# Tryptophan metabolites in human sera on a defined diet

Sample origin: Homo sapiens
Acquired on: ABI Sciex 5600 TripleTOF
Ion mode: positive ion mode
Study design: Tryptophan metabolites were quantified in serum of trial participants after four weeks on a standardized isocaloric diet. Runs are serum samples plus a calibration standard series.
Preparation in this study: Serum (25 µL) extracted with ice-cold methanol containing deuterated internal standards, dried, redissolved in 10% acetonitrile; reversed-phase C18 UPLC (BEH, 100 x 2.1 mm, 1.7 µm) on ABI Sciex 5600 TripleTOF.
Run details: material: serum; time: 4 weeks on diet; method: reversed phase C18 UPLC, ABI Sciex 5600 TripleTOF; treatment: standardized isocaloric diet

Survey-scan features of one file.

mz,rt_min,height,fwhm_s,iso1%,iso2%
213.170,11.69,1.5e2,28,-,-
97.974,11.69,1.2e2,46,-,-
333.267,11.73,1.0e3,14,-,-
270.311,11.73,9.4e1,46,-,-
373.230,11.77,1.7e2,11,-,-
270.238,11.81,1.0e3,9,-,-
369.233,11.81,6.7e2,14,-,-
455.371,11.81,2.2e2,25,-,-
239.093,11.81,1.0e2,21,-,-
285.099,11.85,9.5e2,9,-,-
368.325,11.85,6.7e2,9,-,-
295.187,11.85,5.8e2,14,-,-
195.091,11.85,4.0e2,7,-,-
324.256,11.85,2.1e2,28,-,-
183.089,11.85,1.7e2,11,-,-
223.158,11.85,1.4e2,28,-,-
453.353,11.85,1.3e2,23,-,-
205.181,11.85,1.0e2,46,-,-
115.086,11.85,7.6e1,21,-,-
139.125,11.88,7.5e2,12,-,-
343.253,11.88,6.4e2,25,-,-
253.210,11.88,6.3e2,12,-,-
373.317,11.92,1.0e3,18,-,-
329.235,11.92,5.2e2,18,-,-
414.353,11.92,4.7e2,7,-,-
330.304,11.92,4.0e2,21,-,-
323.185,11.92,2.9e2,11,-,-
261.161,11.92,2.9e2,11,-,-
237.173,11.92,2.6e2,9,-,-
325.201,11.92,2.4e2,9,-,-
265.173,11.92,1.8e2,34,-,-
123.129,11.92,1.4e2,14,-,-
262.208,11.96,6.5e2,9,-,-
365.237,11.96,4.0e2,32,-,-
277.174,11.96,3.8e2,12,-,-
478.359,11.96,2.8e2,18,-,-
314.306,11.96,2.7e2,28,-,-
418.290,11.96,1.7e2,16,-,-
466.352,11.96,1.4e2,14,-,-
255.189,12.00,4.3e2,32,-,-
